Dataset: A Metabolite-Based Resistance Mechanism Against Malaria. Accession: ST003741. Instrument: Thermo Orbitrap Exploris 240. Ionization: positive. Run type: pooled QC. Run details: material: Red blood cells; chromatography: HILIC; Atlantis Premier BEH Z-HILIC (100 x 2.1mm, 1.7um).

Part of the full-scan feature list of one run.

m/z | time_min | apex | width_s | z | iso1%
372.7374 | 8.46 | 2.3e5 | 3 | - | -
374.7344 | 8.46 | 2.1e5 | 3 | - | -
428.6988 | 8.46 | 2.0e5 | 3 | - | -
318.7729 | 8.46 | 1.9e5 | 3 | - | -
258.8173 | 8.46 | 1.4e5 | 5 | - | -
80.9460 | 8.46 | 1.3e5 | 4 | - | -
370.7403 | 8.46 | 1.0e5 | 4 | - | -
276.8779 | 8.47 | 6.4e5 | 5 | - | -
392.7949 | 8.47 | 5.1e5 | 4 | - | -
390.7979 | 8.47 | 4.5e5 | 4 | - | -
460.7822 | 8.47 | 4.3e5 | 3 | - | -
528.7694 | 8.47 | 3.7e5 | 3 | - | -
526.7725 | 8.47 | 3.2e5 | 3 | - | -
104.0704 | 8.47 | 3.1e5 | 8 | - | -
404.8208 | 8.47 | 2.7e5 | 5 | - | -
264.8520 | 8.47 | 2.3e5 | 4 | - | -
394.7919 | 8.47 | 2.3e5 | 4 | - | -
210.8876 | 8.47 | 2.2e5 | 4 | - | -
336.8334 | 8.47 | 2.2e5 | 4 | - | -
266.8492 | 8.47 | 2.1e5 | 4 | - | -
305.1565 | 8.47 | 1.9e5 | 13 | - | -
594.7596 | 8.47 | 1.7e5 | 4 | - | -
121.9742 | 8.47 | 1.5e5 | 5 | - | -
250.1773 | 8.47 | 1.5e5 | 14 | - | -
305.1478 | 8.47 | 1.4e5 | 5 | - | -
530.7660 | 8.47 | 1.4e5 | 3 | - | -
129.1384 | 8.47 | 1.3e5 | 11 | - | -
80.9496 | 8.47 | 1.2e5 | 5 | - | -
443.3334 | 8.47 | 8.4e4 | 13 | - | -
148.9350 | 8.49 | 6.2e5 | 6 | - | -
468.8140 | 8.49 | 6.0e5 | 4 | - | -
470.8109 | 8.49 | 5.3e5 | 4 | - | -
111.0913 | 8.49 | 5.2e5 | 8 | - | -
538.7982 | 8.49 | 5.0e5 | 4 | - | -
536.8012 | 8.49 | 4.6e5 | 4 | - | -
226.9569 | 8.49 | 4.3e5 | 6 | - | -
604.7886 | 8.49 | 3.3e5 | 4 | - | -
672.7760 | 8.49 | 3.2e5 | 4 | - | -
606.7856 | 8.49 | 3.2e5 | 5 | - | -
674.7727 | 8.49 | 2.5e5 | 4 | - | -
150.9320 | 8.49 | 2.4e5 | 5 | - | -
346.8622 | 8.49 | 2.1e5 | 4 | - | -
472.8078 | 8.49 | 2.1e5 | 4 | - | -
664.7440 | 8.49 | 1.9e5 | 4 | - | -
352.2452 | 8.49 | 1.7e5 | 3 | - | -
414.8495 | 8.49 | 1.6e5 | 5 | - | -
742.7602 | 8.49 | 1.6e5 | 5 | - | -
540.7949 | 8.49 | 1.4e5 | 4 | - | -
482.8365 | 8.49 | 1.3e5 | 5 | - | -
226.9398 | 8.49 | 1.2e5 | 8 | - | -
662.7468 | 8.49 | 1.2e5 | 4 | - | -
550.8238 | 8.49 | 1.1e5 | 6 | - | -
732.7311 | 8.49 | 1.1e5 | 4 | - | -
608.7824 | 8.49 | 9.9e4 | 4 | - | -
810.7475 | 8.49 | 9.5e4 | 4 | - | -
278.8750 | 8.49 | 9.5e4 | 5 | - | -
82.0261 | 8.49 | 7.0e4 | 8 | - | -
682.8044 | 8.50 | 4.6e5 | 6 | 1 | 13
750.7918 | 8.50 | 3.8e5 | 5 | - | -
91.9798 | 8.50 | 3.7e5 | 7 | - | -
105.0421 | 8.50 | 3.3e5 | 8 | - | -
818.7794 | 8.50 | 2.6e5 | 5 | - | -
752.7887 | 8.50 | 1.9e5 | 5 | - | -
135.0026 | 8.50 | 1.5e5 | 7 | - | -
740.7628 | 8.50 | 1.5e5 | 5 | - | -
820.7756 | 8.50 | 1.5e5 | 5 | - | -
886.7660 | 8.50 | 1.1e5 | 6 | - | -
65.0127 | 8.50 | 9.8e4 | 8 | - | -
618.8111 | 8.50 | 8.0e4 | 6 | - | -
808.7500 | 8.50 | 7.8e4 | 6 | - | -
760.8205 | 8.52 | 6.0e5 | 6 | 1 | 16
828.8077 | 8.52 | 3.6e5 | 6 | 1 | 22
132.0030 | 8.52 | 2.8e5 | 6 | - | -
799.8284 | 8.52 | 1.1e5 | 6 | - | -
896.7952 | 8.52 | 1.1e5 | 7 | 1 | 46
270.9773 | 8.52 | 9.5e4 | 6 | - | -
267.9776 | 8.52 | 7.2e4 | 5 | - | -
838.8363 | 8.53 | 3.9e5 | 6 | 1 | 15
90.9749 | 8.53 | 3.8e5 | 6 | 1 | 10
64.0168 | 8.53 | 1.3e5 | 9 | - | -
62.9879 | 8.53 | 1.0e5 | 6 | - | -
867.8153 | 8.53 | 8.4e4 | 6 | - | -
90.9799 | 8.53 | 8.4e4 | 6 | - | -
833.8216 | 8.53 | 7.9e4 | 6 | - | -
834.8212 | 8.53 | 7.2e4 | 6 | - | -
242.9250 | 8.55 | 2.5e5 | 21 | - | -
399.3073 | 8.55 | 7.8e4 | 11 | - | -
90.9788 | 8.57 | 1.3e5 | 9 | - | -
261.1304 | 8.58 | 5.0e5 | 17 | - | -
331.2086 | 8.58 | 8.6e4 | 17 | - | -
299.1823 | 8.60 | 9.2e4 | 10 | - | -
320.1323 | 8.60 | 7.7e4 | 6 | - | -
217.1043 | 8.61 | 4.5e5 | 17 | 1 | 10
215.1250 | 8.61 | 8.6e4 | 16 | - | -
182.0897 | 8.61 | 7.9e4 | 16 | - | -
341.2656 | 8.61 | 7.3e4 | 15 | - | -
173.0781 | 8.63 | 3.2e5 | 12 | - | -
250.0407 | 8.63 | 3.1e5 | 6 | 1 | 10
273.1668 | 8.63 | 9.4e4 | 18 | - | -
147.1683 | 8.63 | 7.8e4 | 23 | - | -
